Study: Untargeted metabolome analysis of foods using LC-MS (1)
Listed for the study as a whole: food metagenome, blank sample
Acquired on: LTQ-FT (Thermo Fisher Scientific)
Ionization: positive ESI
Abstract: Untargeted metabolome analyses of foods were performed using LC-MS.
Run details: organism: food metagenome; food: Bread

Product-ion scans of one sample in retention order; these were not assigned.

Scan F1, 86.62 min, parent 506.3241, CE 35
488.259 | 100
337.357 | 20
170.026 | 7

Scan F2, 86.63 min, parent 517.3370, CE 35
499.356 | 100
488.685 | 23
406.785 | 22
393.411 | 21
252.978 | 18
373.226 | 16
355.800 | 12
481.360 | 12
317.094 | 11
276.863 | 10
416.337 | 10
500.386 | 10
502.663 | 8
335.990 | 6

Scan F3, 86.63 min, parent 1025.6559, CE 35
595.672 | 100
554.934 | 91
731.661 | 69
399.082 | 42
411.494 | 35

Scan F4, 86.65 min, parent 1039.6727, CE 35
520.312 | 100
502.461 | 32
703.451 | 14
534.257 | 9
980.751 | 2
520.984 | 2

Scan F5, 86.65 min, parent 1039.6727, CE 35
520.320 | 100
521.418 | 58
503.470 | 23
704.309 | 20
502.429 | 20
703.375 | 11
534.112 | 7
981.609 | 4
535.447 | 4
443.197 | 3

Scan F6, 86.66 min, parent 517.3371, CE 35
499.308 | 100
355.404 | 47
481.318 | 34
373.399 | 32
463.328 | 22
253.137 | 7
209.201 | 6
450.438 | 6
337.318 | 5
446.489 | 4
265.082 | 4
425.489 | 2

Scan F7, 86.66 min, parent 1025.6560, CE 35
865.851 | 100
668.631 | 98
911.522 | 27

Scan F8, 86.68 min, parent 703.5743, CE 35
685.536 | 100
686.454 | 41
468.266 | 9
626.359 | 8
502.425 | 5
627.493 | 4
563.537 | 4
450.391 | 3
446.345 | 3
432.443 | 3
619.471 | 3
364.157 | 3
494.145 | 2

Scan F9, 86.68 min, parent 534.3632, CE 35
356.212 | 100
517.796 | 71
355.143 | 46
500.351 | 40
338.371 | 34
337.107 | 12
262.956 | 7
409.474 | 7
470.308 | 7
326.218 | 6
264.235 | 6
449.808 | 6
282.244 | 5
245.187 | 4
157.856 | 3
461.497 | 3
376.688 | 3
198.099 | 3

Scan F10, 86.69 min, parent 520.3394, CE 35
504.303 | 100
183.991 | 26
185.000 | 13
337.308 | 11
186.054 | 7
417.086 | 3
502.439 | 3
263.248 | 2

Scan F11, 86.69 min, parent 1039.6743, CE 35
520.325 | 100
521.430 | 78
502.539 | 34
503.445 | 21
704.167 | 10
1023.123 | 10
534.351 | 9
703.023 | 8
981.632 | 7
535.504 | 7
645.141 | 4
684.949 | 3

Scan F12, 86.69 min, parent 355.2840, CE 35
264.187 | 100
338.243 | 67
263.169 | 52
246.288 | 41
337.309 | 34
245.202 | 28
281.200 | 20
266.322 | 19
282.182 | 18
300.011 | 6
165.050 | 4
319.314 | 4
320.381 | 4
120.941 | 3
170.988 | 3
284.267 | 3
299.142 | 3
163.181 | 3

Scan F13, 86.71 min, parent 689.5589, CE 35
671.414 | 100
538.062 | 5
540.024 | 4
547.225 | 4
658.304 | 3
541.213 | 3
623.328 | 3
672.273 | 2

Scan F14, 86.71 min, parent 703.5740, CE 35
685.505 | 100
686.544 | 19
669.118 | 5
626.546 | 4
627.514 | 4
563.792 | 4

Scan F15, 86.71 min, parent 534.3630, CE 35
356.178 | 100
517.731 | 54
355.188 | 27
500.331 | 13
338.285 | 13
264.145 | 8
245.242 | 3
337.263 | 3
518.468 | 3
263.199 | 3
476.413 | 2
257.022 | 2

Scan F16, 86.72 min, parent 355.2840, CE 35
264.204 | 100
338.307 | 89
263.138 | 56
246.276 | 33
282.130 | 29
337.345 | 27
266.236 | 19
281.085 | 9
299.109 | 7
265.193 | 6
320.351 | 5
300.255 | 4
314.254 | 4
206.963 | 4
205.123 | 4
165.171 | 3
248.275 | 3
284.330 | 3

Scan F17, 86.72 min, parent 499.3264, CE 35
337.246 | 100
481.313 | 67
445.381 | 38
463.381 | 35
371.447 | 27
353.307 | 19
263.230 | 19
407.367 | 15
389.454 | 14
335.198 | 11
245.284 | 11
347.245 | 11
427.383 | 8
287.234 | 7
311.346 | 7
378.957 | 7
421.452 | 6
237.195 | 6

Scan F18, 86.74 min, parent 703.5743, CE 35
685.440 | 100
686.584 | 41
626.234 | 5
627.643 | 5
576.260 | 3
661.132 | 3
669.001 | 2
565.848 | 2
365.254 | 2

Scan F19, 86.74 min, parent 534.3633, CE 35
356.168 | 100
517.811 | 83
517.116 | 39
499.976 | 32
355.093 | 21
426.424 | 10
475.474 | 9
461.357 | 9
337.986 | 9
489.935 | 7
282.034 | 6
390.456 | 5
347.210 | 5
309.040 | 5
463.830 | 4
408.296 | 4
217.272 | 4
447.401 | 3

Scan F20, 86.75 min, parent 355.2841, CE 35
338.273 | 100
264.203 | 82
263.242 | 55
246.290 | 40
337.297 | 31
282.154 | 23
245.205 | 19
281.078 | 16
266.227 | 16
248.237 | 9
164.947 | 5
150.984 | 4
319.223 | 3
264.893 | 3
247.228 | 3
185.123 | 3
262.255 | 2
140.014 | 2

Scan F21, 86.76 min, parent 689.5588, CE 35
671.464 | 100
612.713 | 10
433.170 | 4
570.270 | 3
553.756 | 2
617.618 | 2

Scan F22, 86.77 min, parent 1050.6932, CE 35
1032.813 | 100
544.123 | 74
710.161 | 65
852.129 | 65

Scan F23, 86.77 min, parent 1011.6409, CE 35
715.711 | 100
993.370 | 70
459.680 | 67
966.682 | 63
848.762 | 63
859.145 | 62
837.683 | 55
506.487 | 54
1001.215 | 50
488.433 | 42
554.676 | 24

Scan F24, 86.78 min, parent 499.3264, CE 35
337.272 | 100
481.296 | 77
445.435 | 40
463.388 | 39
371.358 | 29
407.333 | 15
353.439 | 15
245.286 | 15
263.243 | 15
389.310 | 13
329.290 | 10
347.220 | 8
305.344 | 7
335.309 | 7
317.344 | 6
201.122 | 6
421.310 | 6
379.355 | 6

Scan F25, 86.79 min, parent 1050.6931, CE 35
668.903 | 100

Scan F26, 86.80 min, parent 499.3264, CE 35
337.357 | 100
481.352 | 77
445.406 | 43
463.414 | 36
371.425 | 26
353.335 | 20
407.331 | 13
245.146 | 10
389.309 | 10
263.306 | 10
421.374 | 8
335.412 | 7
427.450 | 7
347.198 | 6
365.241 | 5
379.252 | 5
305.195 | 5
275.295 | 5

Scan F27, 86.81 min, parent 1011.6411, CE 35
850.950 | 100
876.621 | 92
932.088 | 80
715.449 | 51
506.166 | 47
488.350 | 44
660.273 | 41
699.310 | 39
975.575 | 32
490.223 | 28

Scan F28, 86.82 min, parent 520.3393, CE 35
502.383 | 100
184.090 | 81

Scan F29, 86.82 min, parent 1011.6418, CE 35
849.278 | 100
551.550 | 70
714.246 | 67
992.984 | 50
698.785 | 35
731.629 | 23
506.219 | 14

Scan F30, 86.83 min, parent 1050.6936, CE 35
934.987 | 100
1026.537 | 42
407.915 | 28
321.055 | 15

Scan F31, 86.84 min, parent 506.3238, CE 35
489.295 | 100
488.316 | 54
338.374 | 16
337.326 | 10
170.030 | 9

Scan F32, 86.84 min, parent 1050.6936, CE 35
933.942 | 100

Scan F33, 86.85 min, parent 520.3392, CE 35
502.420 | 100
183.963 | 85

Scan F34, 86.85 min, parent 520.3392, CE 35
502.410 | 100
184.024 | 69
503.424 | 28
185.038 | 3

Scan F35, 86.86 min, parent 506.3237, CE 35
489.262 | 100
488.282 | 76
338.411 | 21
337.299 | 17
170.048 | 13

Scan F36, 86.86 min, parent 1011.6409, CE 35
850.803 | 100
715.610 | 86
716.349 | 49
891.386 | 32
700.409 | 22
732.371 | 21
506.403 | 20
507.565 | 17
321.040 | 12
877.746 | 10

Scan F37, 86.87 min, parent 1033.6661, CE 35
891.711 | 100
872.692 | 94
632.811 | 56
449.753 | 54
978.624 | 39
1015.908 | 33
736.140 | 28

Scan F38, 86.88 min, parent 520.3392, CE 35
502.436 | 100
184.015 | 69
503.496 | 34
185.019 | 6

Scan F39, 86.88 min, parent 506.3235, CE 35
489.286 | 100
488.285 | 85
337.297 | 18
338.401 | 16
170.066 | 11

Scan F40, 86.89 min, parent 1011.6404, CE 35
917.796 | 100
503.728 | 83
783.751 | 76
995.308 | 46
506.528 | 31
786.690 | 26
571.285 | 24
849.892 | 24

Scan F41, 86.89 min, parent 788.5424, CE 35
603.513 | 100
530.113 | 3

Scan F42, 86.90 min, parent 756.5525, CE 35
496.590 | 100
614.479 | 58
261.928 | 50
500.266 | 37
613.643 | 23
478.512 | 20
737.605 | 19
440.278 | 16
712.764 | 15
364.405 | 12
720.789 | 10
520.331 | 10
408.054 | 9
283.986 | 9
518.334 | 8
502.809 | 5
699.602 | 5
615.718 | 4

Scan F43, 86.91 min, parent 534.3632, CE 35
355.075 | 100
516.790 | 51
499.324 | 22
337.218 | 17
263.251 | 10
515.734 | 6
245.260 | 4
407.392 | 4
425.238 | 3

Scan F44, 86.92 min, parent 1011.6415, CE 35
506.261 | 100
507.526 | 96
733.098 | 78
291.181 | 55
851.094 | 43
716.415 | 41
615.393 | 36
677.288 | 36
385.039 | 36
826.502 | 30
431.803 | 29
851.749 | 21
699.371 | 21

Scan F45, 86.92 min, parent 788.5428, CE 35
603.566 | 100
602.667 | 11

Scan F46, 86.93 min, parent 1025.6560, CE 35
908.430 | 100
565.698 | 25
520.275 | 23
888.832 | 20
689.549 | 20
1007.506 | 12

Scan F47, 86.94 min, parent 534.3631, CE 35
355.161 | 100
516.915 | 40
499.289 | 22
337.275 | 20
516.273 | 15
263.166 | 11
245.214 | 5
425.166 | 4
407.348 | 3
389.348 | 3

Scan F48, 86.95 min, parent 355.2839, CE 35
263.155 | 100
337.261 | 85
265.189 | 27
281.116 | 19
247.264 | 10
283.262 | 3
299.169 | 2
165.168 | 2

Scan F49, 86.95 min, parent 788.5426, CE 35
603.705 | 100
603.042 | 48
601.966 | 4

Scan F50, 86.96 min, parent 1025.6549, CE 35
671.429 | 100
975.307 | 39
713.706 | 36
1008.643 | 18
911.895 | 18
763.148 | 12
533.833 | 11

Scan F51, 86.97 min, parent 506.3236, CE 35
488.266 | 100
337.415 | 23
170.029 | 5

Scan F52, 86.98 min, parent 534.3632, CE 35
355.059 | 100
516.818 | 49
499.334 | 22
337.260 | 19
263.186 | 11
516.017 | 11
425.302 | 7
407.335 | 7
245.289 | 4
389.308 | 3

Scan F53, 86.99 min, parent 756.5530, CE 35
614.497 | 100
496.507 | 38
347.312 | 34
738.604 | 27
513.671 | 17
615.650 | 17
436.242 | 16
518.213 | 13
262.166 | 11
561.688 | 11
551.755 | 8
712.582 | 8
680.705 | 7
520.486 | 6
693.181 | 6
415.142 | 6
526.474 | 6
294.345 | 6

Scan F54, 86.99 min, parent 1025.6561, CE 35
979.357 | 100
937.791 | 96
606.739 | 71
862.887 | 47
547.559 | 37
484.572 | 30
965.729 | 18
919.350 | 17
1007.652 | 15
520.596 | 15
459.475 | 8

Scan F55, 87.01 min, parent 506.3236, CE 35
488.290 | 100
337.305 | 22
169.974 | 8

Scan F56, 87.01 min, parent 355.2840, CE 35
263.176 | 100
337.359 | 90
245.252 | 33
265.173 | 26
281.139 | 20
247.158 | 8
319.276 | 4
165.097 | 3
299.179 | 2

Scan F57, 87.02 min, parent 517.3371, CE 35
499.415 | 100
373.282 | 26
355.169 | 21
481.341 | 13
463.256 | 10
407.284 | 5
337.133 | 4
263.196 | 3
379.344 | 3
425.505 | 3

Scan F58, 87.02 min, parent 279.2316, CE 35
261.274 | 100
243.245 | 65
209.167 | 39
195.120 | 28
223.152 | 25
179.101 | 20
137.091 | 20
165.074 | 17
177.101 | 16
191.061 | 14
122.949 | 14
94.994 | 14
173.135 | 13
187.195 | 12
163.039 | 12
161.113 | 11
151.083 | 11
109.008 | 10

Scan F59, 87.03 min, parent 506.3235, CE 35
488.255 | 100
337.368 | 23
170.020 | 7

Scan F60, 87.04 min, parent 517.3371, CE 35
499.306 | 100
355.273 | 28
373.139 | 17
481.287 | 13
425.386 | 7
445.359 | 5
337.169 | 4
189.217 | 3
263.299 | 3
367.832 | 2
421.198 | 2
462.738 | 2
473.514 | 2
407.171 | 2
463.355 | 2
284.844 | 2

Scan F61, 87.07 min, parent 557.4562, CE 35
539.526 | 100
521.562 | 91
415.314 | 9
387.477 | 7
487.508 | 6
423.416 | 6
419.515 | 5
459.474 | 5
473.499 | 5
501.595 | 5
353.326 | 4
447.441 | 4
395.352 | 4
437.459 | 4
433.437 | 4
355.283 | 4
469.447 | 3
413.453 | 3

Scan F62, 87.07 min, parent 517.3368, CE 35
499.354 | 100
373.179 | 24
355.286 | 20
481.451 | 16
337.165 | 7
263.267 | 7
425.410 | 5
371.309 | 5
407.340 | 3
433.391 | 2
253.193 | 2

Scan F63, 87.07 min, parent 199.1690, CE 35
181.032 | 100
163.102 | 22
115.018 | 3
142.945 | 3
129.020 | 2

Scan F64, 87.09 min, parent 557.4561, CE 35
539.463 | 100
521.540 | 88
503.483 | 15
423.357 | 8
401.465 | 6
415.407 | 5
451.383 | 4
409.447 | 4
349.231 | 4
501.516 | 4
465.412 | 4
459.492 | 4
437.366 | 4
429.394 | 3
311.386 | 3
369.418 | 3
353.375 | 3
397.480 | 3

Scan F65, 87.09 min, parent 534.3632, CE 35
356.132 | 100
517.775 | 56
355.227 | 51
500.288 | 37
338.363 | 17
426.163 | 16
408.190 | 14
264.288 | 6
263.215 | 5
389.895 | 3
278.207 | 3
452.792 | 2
518.449 | 2

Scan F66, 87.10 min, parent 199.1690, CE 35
181.025 | 100
163.052 | 22
143.074 | 3

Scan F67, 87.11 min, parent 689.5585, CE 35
671.477 | 100
672.293 | 6
612.551 | 5
527.494 | 3
376.400 | 3
601.403 | 2

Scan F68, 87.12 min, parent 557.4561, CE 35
539.441 | 100
521.519 | 81
503.538 | 10
487.483 | 8
415.441 | 7
423.442 | 6
401.386 | 5
501.541 | 4
451.482 | 4
419.331 | 4
429.493 | 4
437.369 | 4
459.345 | 3
353.251 | 3
397.457 | 3
433.473 | 3
265.312 | 3
395.431 | 3

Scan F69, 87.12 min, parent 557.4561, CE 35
539.482 | 100
521.452 | 89
522.581 | 33
540.523 | 33
503.561 | 16
487.422 | 13
415.421 | 12
423.434 | 10
409.444 | 8
369.386 | 8
401.391 | 7
279.241 | 7
437.380 | 7
473.510 | 7
387.308 | 6
451.332 | 6
504.540 | 6
405.373 | 5

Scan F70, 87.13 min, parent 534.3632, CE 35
356.176 | 100
518.116 | 68
355.271 | 48
517.374 | 36
500.365 | 33
338.389 | 19
408.372 | 17
263.155 | 14
516.686 | 13
499.697 | 12
390.367 | 10
426.484 | 9
425.012 | 8
264.282 | 8
372.446 | 7
482.497 | 7
305.693 | 6
425.870 | 4

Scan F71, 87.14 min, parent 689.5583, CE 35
671.469 | 100
612.453 | 16
621.223 | 5
506.499 | 4
306.979 | 4
672.084 | 3
376.716 | 2

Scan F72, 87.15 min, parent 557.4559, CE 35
539.461 | 100
521.489 | 94
540.634 | 39
522.596 | 34
503.518 | 19
415.497 | 13
487.592 | 10
423.461 | 9
401.469 | 8
437.447 | 8
451.368 | 7
387.402 | 7
419.514 | 7
409.418 | 6
459.368 | 6
504.587 | 6
473.496 | 6
279.337 | 6

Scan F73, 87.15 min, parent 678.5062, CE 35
496.518 | 100
450.426 | 52
660.147 | 50
449.658 | 41
422.423 | 32
631.521 | 23
374.265 | 23
642.429 | 21
440.344 | 19
431.283 | 17
533.450 | 17
399.913 | 15
448.280 | 14
661.463 | 13
614.247 | 12
313.147 | 10
341.340 | 9
478.318 | 8

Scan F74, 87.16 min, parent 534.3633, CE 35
356.163 | 100
500.120 | 97
517.817 | 79
426.176 | 51
408.376 | 47
516.949 | 29
425.310 | 22
390.307 | 22
499.272 | 18
407.365 | 13
338.319 | 12
389.214 | 11
264.235 | 11
372.228 | 10
354.980 | 10
526.683 | 9
331.112 | 8
394.670 | 6
